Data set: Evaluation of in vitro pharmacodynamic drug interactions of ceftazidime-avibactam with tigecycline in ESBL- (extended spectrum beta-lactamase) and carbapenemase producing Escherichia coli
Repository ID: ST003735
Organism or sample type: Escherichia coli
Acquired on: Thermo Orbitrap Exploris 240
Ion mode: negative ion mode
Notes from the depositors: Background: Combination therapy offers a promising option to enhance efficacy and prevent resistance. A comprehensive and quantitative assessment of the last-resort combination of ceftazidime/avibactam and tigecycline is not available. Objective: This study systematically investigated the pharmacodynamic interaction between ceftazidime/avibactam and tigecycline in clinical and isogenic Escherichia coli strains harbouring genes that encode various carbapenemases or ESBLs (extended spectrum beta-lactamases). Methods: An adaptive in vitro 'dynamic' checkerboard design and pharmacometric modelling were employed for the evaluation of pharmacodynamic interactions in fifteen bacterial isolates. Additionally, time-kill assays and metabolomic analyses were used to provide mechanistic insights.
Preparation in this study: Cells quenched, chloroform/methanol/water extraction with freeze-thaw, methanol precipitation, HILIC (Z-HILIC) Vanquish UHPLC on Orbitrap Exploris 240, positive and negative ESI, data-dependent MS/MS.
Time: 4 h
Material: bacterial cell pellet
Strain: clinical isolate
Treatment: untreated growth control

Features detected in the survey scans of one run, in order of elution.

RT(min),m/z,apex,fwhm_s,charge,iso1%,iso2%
0.02,237.0896,1.8e5,2,-,-,-
0.02,196.0631,1.5e5,2,-,-,-
0.02,255.1002,9.7e4,2,-,-,-
0.04,136.8633,7.4e4,5,-,-,-
0.09,171.8320,1.5e5,6,-,-,-
0.12,68.0142,5.2e5,8,-,-,-
0.14,66.0098,3.9e5,4,-,-,-
0.14,90.0098,2.0e5,4,-,-,-
0.15,163.9084,8.3e4,8,-,-,-
0.16,136.8633,7.6e4,4,-,-,-
0.18,171.8320,1.8e5,6,-,-,-
0.18,264.1004,9.8e4,3,-,-,-
0.21,61.0182,1.9e6,2,-,-,-
0.24,65.0146,2.1e6,5,-,-,-
0.25,61.0181,2.1e6,7,-,-,-
0.26,171.8320,2.0e5,4,-,-,-
0.29,212.0944,2.2e5,4,-,-,-
0.29,188.0944,1.6e5,4,-,-,-
0.29,164.0831,9.3e4,15,-,-,-
0.32,61.0181,2.0e6,9,-,-,-
0.35,68.0142,5.6e5,13,-,-,-
0.36,66.0098,3.9e5,4,-,-,-
0.36,117.0208,7.6e4,4,-,-,-
0.37,107.0364,1.5e6,10,1,4,-
0.37,133.0521,6.2e5,12,-,-,-
0.37,137.0358,8.4e4,13,-,-,-
0.37,119.0365,7.7e4,7,-,-,-
0.38,171.8321,1.7e5,11,-,-,-
0.41,61.0182,1.9e6,3,-,-,-
0.42,136.8634,7.5e4,8,-,-,-
0.44,145.0521,1.2e6,11,-,-,-
0.44,132.0568,1.1e6,6,1,8,3
0.44,130.0412,7.8e5,11,1,8,-
0.44,171.0678,7.3e5,10,-,-,-
0.44,131.0364,6.8e5,4,-,-,-
0.44,118.0412,6.1e5,12,-,-,-
0.44,105.0459,4.8e5,12,-,-,-
0.44,136.0518,4.1e5,11,-,-,-
0.44,134.0361,3.8e5,12,-,-,-
0.44,116.0255,3.0e5,9,-,-,-
0.44,213.0896,2.8e5,8,1,12,-
0.44,90.0098,2.8e5,7,-,-,-
0.44,96.0568,2.7e5,11,-,-,-
0.44,104.0256,2.4e5,4,-,-,-
0.44,169.0522,1.2e5,15,-,-,-
0.44,160.0631,1.1e5,14,-,-,-
0.44,146.0362,9.0e4,16,-,-,-
0.44,110.0442,8.5e4,12,-,-,-
0.44,89.0146,7.7e4,7,-,-,-
0.44,199.0739,7.4e4,5,-,-,-
0.49,61.0181,2.1e6,3,-,-,-
0.49,121.0296,8.0e4,16,-,-,-
0.56,61.0183,2.0e6,2,-,-,-
0.57,73.0303,1.0e5,2,-,-,-
0.59,224.0944,9.2e4,7,-,-,-
0.62,60.0173,1.0e5,3,-,-,-
0.62,239.1052,1.0e5,8,-,-,-
0.62,73.0304,9.4e4,2,-,-,-
0.64,107.0364,1.1e6,7,-,-,-
0.64,107.0445,6.0e5,5,-,-,-
0.64,146.0725,1.6e5,6,-,-,-
0.65,163.9084,1.3e5,4,-,-,-
0.68,609.5576,6.1e5,4,1,52,29
0.68,124.0518,5.8e5,17,-,-,-
0.68,489.2779,3.8e5,6,1,30,-
0.68,485.0690,3.7e5,4,-,-,-
0.69,165.0410,2.0e6,4,-,-,-
0.69,313.0787,1.5e6,5,-,-,-
0.69,651.6043,1.2e6,4,1,49,20
0.69,637.5351,9.0e5,4,1,59,14
0.69,727.5655,8.9e5,3,1,43,-
0.69,567.5107,8.4e5,4,1,35,26
0.69,581.5263,6.0e5,5,1,42,-
0.69,726.5583,5.6e5,4,-,-,-
0.69,66.1720,3.1e5,3,-,-,-
0.69,452.3748,3.1e5,4,-,-,-
0.69,384.3489,2.9e5,6,-,-,-
0.69,314.0778,2.7e5,3,-,-,-
0.69,507.4782,2.6e5,4,-,-,-
0.69,297.0472,2.6e5,7,-,-,-
0.69,555.5357,2.5e5,4,-,-,-
0.69,639.5205,2.5e5,4,-,-,-
0.69,513.4886,2.4e5,4,-,-,-
0.69,315.0756,2.3e5,5,-,-,-
0.69,637.5522,2.3e5,3,-,-,-
0.69,641.0901,2.2e5,6,-,-,-
0.69,725.5512,2.0e5,3,-,-,-
0.69,637.5894,2.0e5,3,-,-,-
0.69,91.0221,2.0e5,5,-,-,-
0.69,166.0405,1.9e5,6,-,-,-
0.69,519.5144,1.8e5,3,-,-,-
0.69,653.5355,1.5e5,3,-,-,-
0.69,167.0379,1.4e5,2,-,-,-
0.69,569.4724,1.1e5,2,-,-,-
0.69,563.5522,1.1e5,2,-,-,-
0.70,493.4992,1.9e6,4,1,34,-
0.70,449.4367,1.3e6,4,1,34,-
0.70,535.5460,1.3e6,4,1,35,-
0.70,465.4679,1.3e6,4,1,32,-
0.70,491.4835,1.1e6,5,1,44,-
0.70,366.3382,1.0e6,4,1,25,-
0.70,310.2753,1.0e6,4,1,21,-
0.70,577.5929,8.9e5,4,1,42,-
0.70,507.5147,8.0e5,5,1,38,-
0.70,571.4974,6.4e5,5,1,37,26
0.70,549.5616,6.3e5,4,1,43,-
0.70,533.5303,5.6e5,4,1,50,34
0.70,396.2186,5.2e5,5,-,-,-
0.70,598.5162,4.6e5,4,-,-,-
0.70,575.5769,4.4e5,4,1,28,-
0.70,591.6084,4.3e5,4,-,-,-
0.70,393.3745,4.2e5,4,-,-,-
0.70,599.5296,3.7e5,6,1,37,-
0.70,429.3951,3.6e5,4,-,-,-
0.70,435.4213,3.4e5,4,-,-,-
0.70,465.4315,3.4e5,7,-,-,-
0.70,626.5476,3.3e5,5,1,36,-
0.70,715.5456,3.3e5,3,1,62,-
0.70,471.4422,3.1e5,4,-,-,-
0.70,477.4679,2.8e5,3,-,-,-
0.70,412.3801,2.6e5,4,-,-,-
0.70,479.4836,2.6e5,4,-,-,-
0.70,633.6554,2.6e5,3,-,-,-
0.70,414.3595,2.4e5,4,-,-,-
0.70,328.2860,2.3e5,4,-,-,-
0.70,463.4523,2.3e5,6,-,-,-
0.70,443.4106,2.3e5,4,-,-,-
0.70,351.2330,2.2e5,5,-,-,-
0.70,338.3067,2.1e5,6,-,-,-
0.70,352.3228,2.1e5,4,-,-,-
0.70,505.4994,2.0e5,4,-,-,-
0.70,527.4683,1.8e5,4,-,-,-
0.70,617.6237,1.8e5,4,-,-,-
0.70,399.3484,1.7e5,4,-,-,-
0.70,399.3123,1.7e5,4,-,-,-
0.70,385.3693,1.6e5,2,-,-,-
0.70,543.4639,1.6e5,4,-,-,-
0.70,539.4792,1.5e5,3,-,-,-
0.70,181.0872,1.4e5,6,-,-,-
0.70,469.3900,1.4e5,2,-,-,-
0.70,487.4366,1.4e5,3,-,-,-
0.70,609.5212,1.3e5,3,-,-,-
0.70,136.8633,1.2e5,8,-,-,-
0.71,250.1450,1.9e6,4,1,14,-
0.71,419.2304,1.7e6,5,1,19,-
0.71,157.1235,1.6e6,5,-,-,-
0.71,423.4213,1.5e6,4,1,28,-
0.71,353.3429,9.4e5,6,1,28,-
0.71,403.2356,9.1e5,4,-,-,-
0.71,428.3749,9.1e5,4,1,29,-
0.71,351.3273,8.1e5,4,-,-,-
0.71,396.3488,5.9e5,4,-,-,-
0.71,395.3899,5.7e5,6,-,-,-
0.71,619.6396,4.8e5,4,1,58,-
0.71,379.3587,3.9e5,4,-,-,-
0.71,485.4214,3.8e5,4,-,-,-
0.71,134.8649,3.5e5,9,-,-,-
0.71,437.4366,3.5e5,4,-,-,-
0.71,296.2595,3.2e5,3,-,-,-
0.71,848.5342,2.9e5,3,-,-,-
0.71,443.3747,2.9e5,6,-,-,-
0.71,442.3905,2.7e5,4,-,-,-
0.71,386.3280,2.7e5,6,-,-,-
0.71,400.3437,2.4e5,3,-,-,-
0.71,387.3486,2.2e5,4,-,-,-
0.71,661.6863,2.1e5,4,-,-,-
0.71,313.2863,2.1e5,4,-,-,-
0.71,441.3590,2.1e5,2,-,-,-
0.71,549.5254,1.9e5,4,-,-,-
0.71,426.3594,1.9e5,4,-,-,-
0.71,167.0715,1.9e5,5,-,-,-
0.71,459.3697,1.7e5,4,-,-,-
0.71,403.3069,1.6e5,3,-,-,-
0.71,441.3953,1.5e5,4,-,-,-
0.71,133.9918,1.5e5,7,-,-,-
0.71,483.4055,1.4e5,3,-,-,-
0.71,481.4265,1.4e5,2,-,-,-
0.71,578.5265,1.4e5,3,-,-,-
0.71,633.6184,1.1e5,4,-,-,-
0.72,233.1912,1.3e6,4,1,19,-
0.72,453.3953,1.2e6,4,1,40,-
0.72,437.2410,8.5e5,6,1,30,-
0.72,417.3228,6.6e5,4,-,-,-
0.72,389.2916,6.3e5,5,1,27,-
0.72,372.3124,6.3e5,4,-,-,-
0.72,412.3439,6.2e5,4,-,-,-
0.72,401.3279,4.3e5,5,-,-,-
0.72,262.1814,4.0e5,4,-,-,-
0.72,428.3386,4.0e5,6,-,-,-
0.72,435.3151,3.6e5,6,-,-,-
0.72,408.2065,3.4e5,6,-,-,-
0.72,410.3281,3.3e5,4,-,-,-
0.72,359.3172,3.3e5,6,-,-,-
0.72,381.2475,3.3e5,6,-,-,-
0.72,357.3016,2.7e5,6,-,-,-
0.72,453.2358,2.7e5,3,-,-,-
0.72,375.2755,2.6e5,7,-,-,-
0.72,403.3434,2.5e5,3,-,-,-
0.72,415.3434,2.3e5,4,-,-,-
0.72,481.3325,2.1e5,3,-,-,-
